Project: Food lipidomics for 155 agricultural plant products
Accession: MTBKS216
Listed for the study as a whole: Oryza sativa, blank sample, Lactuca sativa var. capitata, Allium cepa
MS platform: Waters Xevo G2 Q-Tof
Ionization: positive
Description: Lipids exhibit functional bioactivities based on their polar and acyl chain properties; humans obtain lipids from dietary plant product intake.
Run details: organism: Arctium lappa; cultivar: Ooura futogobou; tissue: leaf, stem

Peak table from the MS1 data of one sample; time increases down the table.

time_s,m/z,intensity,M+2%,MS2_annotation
259,630.511,1.3e4,-,
259,579.535,8.9e3,-,
259,781.561,5.3e3,-,
259,784.454,2.1e3,-,
259,923.526,1.9e3,-,
259,690.521,1.5e3,-,
259,689.512,1.5e3,-,
261,430.380,4.3e4,-,
261,429.373,2.0e4,-,
261,732.555,8.2e3,-,
261,842.644,3.1e3,-,
261,551.425,2.9e3,-,
261,603.538,2.0e3,-,
263,772.591,6.4e4,-,
263,810.602,2.1e4,-,PC 38:4; C46H84NO8P [M+H]+
263,734.570,7.8e3,-,
263,775.607,1.8e3,-,
265,511.462,5.3e4,-,tryptamine-C24:0; C34H58N2O [M+H]+
265,963.682,1.1e4,-,
267,798.608,5.4e4,14,
267,888.499,2.3e3,-,
269,907.522,3.9e5,40,
269,718.537,1.5e4,-,PE 34:1; C39H76NO8P [M+H]+
269,906.517,9.4e3,-,
269,527.456,5.4e3,-,
269,619.531,4.6e3,-,
269,839.633,2.7e3,-,
269,569.437,2.6e3,-,
269,568.427,1.9e3,-,
271,760.584,2.1e5,14,PC 34:1; C42H82NO8P [M+H]+
273,632.524,2.6e4,12,C39H70NO5+
273,896.684,1.5e3,-,
275,744.554,2.0e4,-,
275,802.642,2.9e3,-,
275,967.536,2.9e3,-,
275,615.498,2.7e3,-,
277,786.599,2.2e5,13,PC 36:2; C44H84NO8P [M+H]+
277,744.550,1.9e4,-,
277,844.652,2.0e3,-,
277,825.629,1.7e3,-,
279,770.569,1.3e4,-,
279,808.578,2.3e3,-,
279,507.441,1.6e3,-,
281,812.615,2.4e4,-,PC 38:3; C46H86NO8P [M+H]+
281,774.605,5.7e3,-,
281,889.509,5.6e3,42,
281,537.536,5.3e3,-,
282,569.428,2.4e3,-,
282,906.567,1.6e3,-,
283,907.523,5.9e4,43,
283,905.579,2.7e3,-,
283,885.558,2.3e3,-,
283,568.428,1.7e3,-,
285,626.565,2.1e3,-,
286,608.525,3.3e4,-,
288,816.655,6.3e4,-,C46H89NO10 [M+H]+
288,800.622,9.7e3,13,
288,654.604,8.2e3,-,
288,429.372,7.2e3,-,
288,591.500,4.4e3,-,
290,634.540,5.3e4,11,
290,842.672,1.4e4,-,
290,573.490,2.6e3,-,
293,539.492,9.0e4,-,N-Cerotoyltryptamine; C36H62N2O [M+H]+
293,617.512,5.0e3,-,
295,452.356,2.1e3,-,
295,600.506,1.9e3,-,
296,891.527,4.2e4,40,
296,890.520,5.7e3,-,
296,1446.010,2.9e3,-,
296,869.564,2.8e3,23,
298,788.615,1.7e4,15,PC 36:1; C44H86NO8P [M+H]+
298,555.488,1.1e4,-,
300,565.509,1.8e3,-,
300,486.431,2.1e3,-,
301,409.382,5.6e3,-,
302,663.452,2.9e4,10,Tris(2;4-di-tert-butylphenyl)phosphate; C42H63O4P [M+H]+
302,830.670,1.2e4,-,
302,499.469,1.6e3,-,
302,668.621,1.5e3,-,
304,610.539,1.5e5,11,DG 34:2; C37H68O5 [M+NH4]+
304,313.272,1.6e4,-,
304,772.584,1.4e4,11,
304,337.273,1.0e4,-,
304,680.479,9.3e3,-,
304,593.512,7.6e3,-,
304,909.535,6.2e3,24,
304,721.506,4.9e3,-,
304,651.567,3.7e3,-,
304,551.425,2.6e3,-,
304,314.279,2.0e3,-,
304,263.236,2.0e3,-,
304,594.507,1.9e3,-,
304,780.546,1.8e3,-,
304,631.470,1.7e3,-,
306,615.497,5.8e3,-,
306,903.564,1.8e3,20,
307,800.657,2.9e3,-,
307,652.584,2.9e3,-,
307,925.536,2.5e3,-,
